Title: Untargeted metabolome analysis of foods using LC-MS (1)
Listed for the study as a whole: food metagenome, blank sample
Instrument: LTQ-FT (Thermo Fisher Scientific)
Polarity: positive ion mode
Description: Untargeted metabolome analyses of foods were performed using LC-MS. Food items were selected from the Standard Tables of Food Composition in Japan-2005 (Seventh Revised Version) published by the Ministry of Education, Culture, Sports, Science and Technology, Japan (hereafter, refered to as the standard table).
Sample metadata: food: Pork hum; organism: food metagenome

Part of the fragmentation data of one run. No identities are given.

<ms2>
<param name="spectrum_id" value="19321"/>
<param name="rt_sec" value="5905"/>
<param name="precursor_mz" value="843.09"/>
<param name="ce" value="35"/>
<masses>356.9734 418.3981 503.1562 550.4007 552.4308 554.2286 575.3332 592.0163 625.8002 662.3311 680.6696 753.1606 758.0714 781.7370 788.7753 806.2594 824.5770 827.0601</masses>
<heights>395 519 273 504 989 531 562 236 428 440 718 602 283 328 287 488 662 999</heights>
</ms2>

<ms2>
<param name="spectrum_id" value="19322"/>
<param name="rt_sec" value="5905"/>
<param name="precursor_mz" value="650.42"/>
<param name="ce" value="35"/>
<masses>248.9906 279.8343 294.0179 334.3427 352.3007 370.1898 371.4241 448.1780 459.9645 488.3835 492.3902 525.4075 551.5941 605.9743 632.4477</masses>
<heights>89 131 43 368 347 109 144 88 197 65 270 104 394 192 999</heights>
</ms2>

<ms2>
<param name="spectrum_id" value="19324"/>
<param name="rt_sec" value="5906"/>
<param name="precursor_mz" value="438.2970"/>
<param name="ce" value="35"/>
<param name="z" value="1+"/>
<masses>266.3202 284.3422 395.1938 420.3241</masses>
<heights>39 307 23 999</heights>
</ms2>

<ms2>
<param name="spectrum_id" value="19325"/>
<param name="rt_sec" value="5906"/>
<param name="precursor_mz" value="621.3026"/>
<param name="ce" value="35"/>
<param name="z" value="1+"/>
<masses>225.0057 270.2577 283.3076 298.9324 361.1152 415.0712 433.3990 438.4042 441.4510 453.4200 487.8427 533.1837 535.5738 548.3185 565.2536 585.6860 602.5048 603.3459</masses>
<heights>168 122 247 128 659 66 94 142 378 200 138 245 138 136 198 173 165 999</heights>
</ms2>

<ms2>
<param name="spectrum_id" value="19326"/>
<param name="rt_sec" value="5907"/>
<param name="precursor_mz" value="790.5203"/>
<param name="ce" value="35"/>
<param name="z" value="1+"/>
<masses>369.2040 614.2054 631.5484 632.4340 633.2526 654.4531 655.5214 672.6617 673.3753 712.0379 714.4963 729.5654 737.6149 754.5740 755.5770 772.5722 773.3763 774.2374</masses>
<heights>105 371 161 218 165 333 563 151 196 105 91 187 271 310 887 826 999 272</heights>
</ms2>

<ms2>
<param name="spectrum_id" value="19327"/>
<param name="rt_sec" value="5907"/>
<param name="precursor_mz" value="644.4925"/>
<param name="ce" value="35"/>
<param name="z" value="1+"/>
<masses>226.9610 253.0705 256.9775 300.9240 309.0623 345.0751 458.9863 464.0985 522.9937 560.7462 565.2881 572.0755 583.1299 598.0010 608.7726 626.7609 627.4262 628.6151</masses>
<heights>34 23 65 59 31 34 119 115 50 34 31 41 54 26 37 257 999 25</heights>
</ms2>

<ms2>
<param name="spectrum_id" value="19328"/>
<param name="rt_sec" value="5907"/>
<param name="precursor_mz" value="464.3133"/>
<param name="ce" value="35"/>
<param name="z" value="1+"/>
<masses>154.9295 173.0172 272.1119 293.1400 297.1988 311.2326 317.1310 331.9211 361.3101 381.1246 385.0027 421.3141 423.1943 426.3158 430.5230 434.9131 447.5140 448.4064</masses>
<heights>26 31 16 25 22 37 53 19 25 21 37 99 238 55 52 26 179 999</heights>
</ms2>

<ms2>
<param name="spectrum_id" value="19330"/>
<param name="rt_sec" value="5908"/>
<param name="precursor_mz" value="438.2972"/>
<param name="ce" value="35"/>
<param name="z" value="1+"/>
<masses>266.4044 284.4590 364.3702 395.1595 420.3616</masses>
<heights>53 257 14 36 999</heights>
</ms2>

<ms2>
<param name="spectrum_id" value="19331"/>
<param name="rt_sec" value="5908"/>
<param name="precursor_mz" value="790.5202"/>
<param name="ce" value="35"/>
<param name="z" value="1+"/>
<masses>339.1165 532.4076 614.4832 615.6404 632.4297 633.4669 654.4794 655.5437 672.6816 673.4727 678.6225 737.5425 754.8362 755.5897 767.5081 772.4207 773.4044 774.4357</masses>
<heights>59 68 72 131 243 135 319 667 171 396 75 248 649 524 75 389 999 244</heights>
</ms2>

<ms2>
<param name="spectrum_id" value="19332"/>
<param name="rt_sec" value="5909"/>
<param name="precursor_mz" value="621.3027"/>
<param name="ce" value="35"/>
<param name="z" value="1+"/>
<masses>319.3723 321.3194 340.1516 341.7501 343.2643 361.2114 363.1033 415.3724 418.8618 499.3467 517.3130 525.3495 551.5157 571.2444 584.9564 594.2673 602.3635 603.5918</masses>
<heights>100 117 76 72 67 143 65 219 95 91 63 117 159 165 81 129 284 999</heights>
</ms2>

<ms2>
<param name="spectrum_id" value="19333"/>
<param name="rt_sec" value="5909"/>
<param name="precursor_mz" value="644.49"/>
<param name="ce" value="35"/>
<masses>226.9338 257.1560 301.1390 309.1736 344.8572 459.3500 463.2100 464.5591 492.6646 516.5562 523.2289 539.2968 544.0179 545.6295 583.3235 625.5945 626.4506 627.2859</masses>
<heights>27 24 43 32 16 62 16 50 17 17 57 38 24 16 27 23 139 999</heights>
</ms2>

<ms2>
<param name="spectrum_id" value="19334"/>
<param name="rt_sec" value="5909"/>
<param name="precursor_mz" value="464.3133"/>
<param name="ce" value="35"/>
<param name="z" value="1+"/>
<masses>185.9832 227.2277 251.2414 281.0999 296.9502 310.2940 312.2723 364.2540 373.1701 398.6750 417.0627 420.9983 423.2171 425.2992 430.2867 448.4213 452.3337 457.4294</masses>
<heights>27 17 32 19 16 23 119 22 18 17 26 19 345 21 46 999 15 20</heights>
</ms2>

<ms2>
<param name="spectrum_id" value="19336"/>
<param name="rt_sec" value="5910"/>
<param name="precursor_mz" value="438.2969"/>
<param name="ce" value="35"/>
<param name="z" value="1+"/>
<masses>284.3287 364.3016 395.1592 420.3090</masses>
<heights>316 13 38 999</heights>
</ms2>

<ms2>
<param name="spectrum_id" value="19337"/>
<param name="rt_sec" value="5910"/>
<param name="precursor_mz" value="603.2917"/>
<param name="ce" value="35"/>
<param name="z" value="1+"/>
<masses>201.1293 203.0035 213.1752 225.0862 269.1414 287.3523 348.1343 353.3386 361.3676 363.9604 454.3794 465.3026 483.5657 502.7111 505.2249 560.2972 584.0874 585.4925</masses>
<heights>49 130 131 44 769 578 60 98 654 199 48 150 88 167 196 232 43 999</heights>
</ms2>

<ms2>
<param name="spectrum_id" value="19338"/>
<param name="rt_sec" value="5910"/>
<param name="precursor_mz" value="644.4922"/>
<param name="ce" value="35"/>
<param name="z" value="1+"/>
<masses>257.1062 300.9932 397.3887 402.3213 459.2318 464.4897 523.0262 530.4949 539.5494 543.4127 561.7334 580.9686 583.5668 590.2054 607.8576 626.7593 627.4595 634.7870</masses>
<heights>36 85 33 20 99 110 69 29 23 22 20 19 26 24 32 351 999 29</heights>
</ms2>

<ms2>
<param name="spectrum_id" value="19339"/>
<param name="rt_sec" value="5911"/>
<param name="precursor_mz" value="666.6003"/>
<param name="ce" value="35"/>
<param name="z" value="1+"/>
<masses>330.3693 355.1631 398.1878 446.9598 516.8919 519.4799 530.5971 534.6042 535.4816 538.1716 608.5377 612.1058 617.3875 632.4569 635.4821 648.3609 649.2841 657.4085</masses>
<heights>266 213 223 181 272 502 165 234 387 452 318 163 839 227 209 667 290 999</heights>
</ms2>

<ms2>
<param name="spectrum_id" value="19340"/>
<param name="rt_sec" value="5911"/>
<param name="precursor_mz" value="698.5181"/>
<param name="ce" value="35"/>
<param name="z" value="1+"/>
<masses>283.2489 309.1073 321.2933 348.2243 367.0758 454.3115 469.0990 493.1244 537.2515 595.3300 601.6310 607.3837 611.6151 622.0737 641.7862 663.4696 664.2618 681.6243</masses>
<heights>111 113 105 103 188 101 93 75 77 123 95 105 102 78 93 140 112 999</heights>
</ms2>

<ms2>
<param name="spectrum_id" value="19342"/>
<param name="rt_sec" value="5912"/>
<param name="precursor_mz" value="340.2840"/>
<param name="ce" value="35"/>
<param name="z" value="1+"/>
<masses>125.1341 141.9917 146.9044 150.9110 154.1646 161.1686 163.0057 165.1843 175.1568 179.1955 184.1267 189.1646 196.1390 221.1995 245.2585 263.2172 280.3188 322.3101</masses>
<heights>44 57 77 46 44 103 42 55 37 53 54 56 46 43 455 999 588 884</heights>
</ms2>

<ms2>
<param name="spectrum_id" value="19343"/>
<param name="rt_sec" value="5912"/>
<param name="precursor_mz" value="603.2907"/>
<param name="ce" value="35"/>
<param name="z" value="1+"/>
<masses>269.2867 287.2961 317.0456 335.1636 343.1403 361.3429 441.1614 470.4282 493.4339 519.5800 530.4500 543.4302 545.5632 552.9069 554.0776 575.5623 585.2336 593.7420</masses>
<heights>520 380 149 165 94 969 237 67 49 51 61 59 72 77 43 43 999 43</heights>
</ms2>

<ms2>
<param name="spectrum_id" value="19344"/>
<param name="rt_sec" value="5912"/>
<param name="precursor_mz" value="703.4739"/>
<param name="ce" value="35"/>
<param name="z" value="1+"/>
<masses>317.3412 335.3425 353.3439 373.3602 391.2800 409.4335 410.2956 545.2254 563.5795 564.4081 575.4075 591.5333 603.3853 604.6831 612.1650 658.1158 686.8270 687.6818</masses>
<heights>418 308 999 302 499 861 341 482 485 306 261 273 318 362 664 261 561 254</heights>
</ms2>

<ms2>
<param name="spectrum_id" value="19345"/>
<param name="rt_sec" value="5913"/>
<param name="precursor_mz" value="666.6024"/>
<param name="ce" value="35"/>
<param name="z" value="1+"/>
<masses>353.4043 382.1656 389.1807 416.7034 429.3754 452.5355 501.8276 524.4033 548.3827 569.9117 604.8461 615.4900 617.3594 630.1592 635.5088 641.9886 648.3779 655.2335</masses>
<heights>237 215 290 237 134 328 239 179 405 237 307 731 316 489 177 356 999 423</heights>
</ms2>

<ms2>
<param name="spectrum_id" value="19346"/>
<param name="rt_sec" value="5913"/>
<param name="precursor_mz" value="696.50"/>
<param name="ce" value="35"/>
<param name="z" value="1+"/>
<masses>241.2238 334.1518 397.8683 511.4161 516.4733 534.1873 540.0932 545.6445 554.3008 625.6635 629.3004 637.2177 638.2516 643.6608 664.2330 668.3889 678.2909 678.9577</masses>
<heights>105 349 73 141 441 372 78 107 196 72 124 203 106 220 100 180 999 84</heights>
</ms2>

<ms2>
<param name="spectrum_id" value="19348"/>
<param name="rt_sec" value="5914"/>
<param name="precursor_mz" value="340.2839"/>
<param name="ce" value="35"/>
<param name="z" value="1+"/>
<masses>133.0803 142.0737 146.9827 149.1227 161.1383 165.0945 175.0643 179.0842 184.0776 189.1718 196.1403 207.1363 217.1373 245.1904 263.2200 280.3030 304.2090 322.3015</masses>
<heights>37 51 52 61 55 40 62 48 49 49 49 41 40 460 888 646 57 999</heights>
</ms2>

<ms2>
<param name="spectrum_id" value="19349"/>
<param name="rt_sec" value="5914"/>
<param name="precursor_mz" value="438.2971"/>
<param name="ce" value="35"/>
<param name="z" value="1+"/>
<masses>284.3547 364.3816 395.1194 420.3720 421.3477</masses>
<heights>241 12 12 999 266</heights>
</ms2>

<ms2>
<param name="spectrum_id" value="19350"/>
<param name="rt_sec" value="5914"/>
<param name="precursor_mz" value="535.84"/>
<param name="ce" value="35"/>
<masses>211.2234 237.0376 353.3714 354.0760 389.4785 415.2151 421.8823 449.4683 456.9333 465.1895 486.0823 487.5419 490.2532 493.2005 499.3063 505.9131 517.2101 518.2769</masses>
<heights>115 85 105 118 110 84 194 87 102 110 170 151 150 86 100 93 999 213</heights>
</ms2>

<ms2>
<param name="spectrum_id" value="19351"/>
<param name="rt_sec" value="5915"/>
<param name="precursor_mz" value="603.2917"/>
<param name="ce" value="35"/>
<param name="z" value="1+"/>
<masses>243.0444 269.2556 287.3226 317.1513 340.3381 343.2110 354.0158 361.2812 441.4337 455.4214 456.3024 488.5129 511.5714 547.2282 556.9842 565.0983 573.1362 585.3299</masses>
<heights>58 410 316 139 198 271 84 999 87 61 59 72 56 65 127 62 129 839</heights>
</ms2>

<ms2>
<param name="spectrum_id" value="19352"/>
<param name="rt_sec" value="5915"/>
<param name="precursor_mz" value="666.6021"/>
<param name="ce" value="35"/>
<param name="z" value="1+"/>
<masses>322.1494 322.8354 327.1891 405.0262 458.6757 485.3344 486.8478 494.5062 534.3887 592.3270 594.2545 599.6076 603.6003 609.7879 617.1927 625.0405 630.3810 648.4821</masses>
<heights>91 119 90 102 123 180 98 118 300 216 197 85 293 121 283 110 490 999</heights>
</ms2>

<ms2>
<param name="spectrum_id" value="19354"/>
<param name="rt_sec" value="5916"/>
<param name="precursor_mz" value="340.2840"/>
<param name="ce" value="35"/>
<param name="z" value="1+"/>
<masses>111.0377 147.0855 148.8717 150.8292 154.1484 161.0041 163.0390 165.0973 175.1301 179.1281 181.0464 184.0153 189.1732 263.1620 298.3421 304.3317 322.2768 325.1882</masses>
<heights>41 34 58 56 37 58 29 29 75 43 33 47 41 766 999 134 858 34</heights>
</ms2>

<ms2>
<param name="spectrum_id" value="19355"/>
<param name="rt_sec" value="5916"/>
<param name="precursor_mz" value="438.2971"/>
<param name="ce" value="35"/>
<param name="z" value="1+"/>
<masses>267.3031 364.2718 396.2977 420.3913 421.3581</masses>
<heights>25 31 14 999 778</heights>
</ms2>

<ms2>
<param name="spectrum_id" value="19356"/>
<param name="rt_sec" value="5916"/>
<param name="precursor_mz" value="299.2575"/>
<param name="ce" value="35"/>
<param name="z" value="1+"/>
<masses>125.0414 157.0760 170.9675 183.0546 185.0685 210.9938 225.1856 245.1986 257.8337 263.2563 271.2757 278.9651 281.2278</masses>
<heights>11 13 29 16 20 31 37 39 16 249 11 14 999</heights>
</ms2>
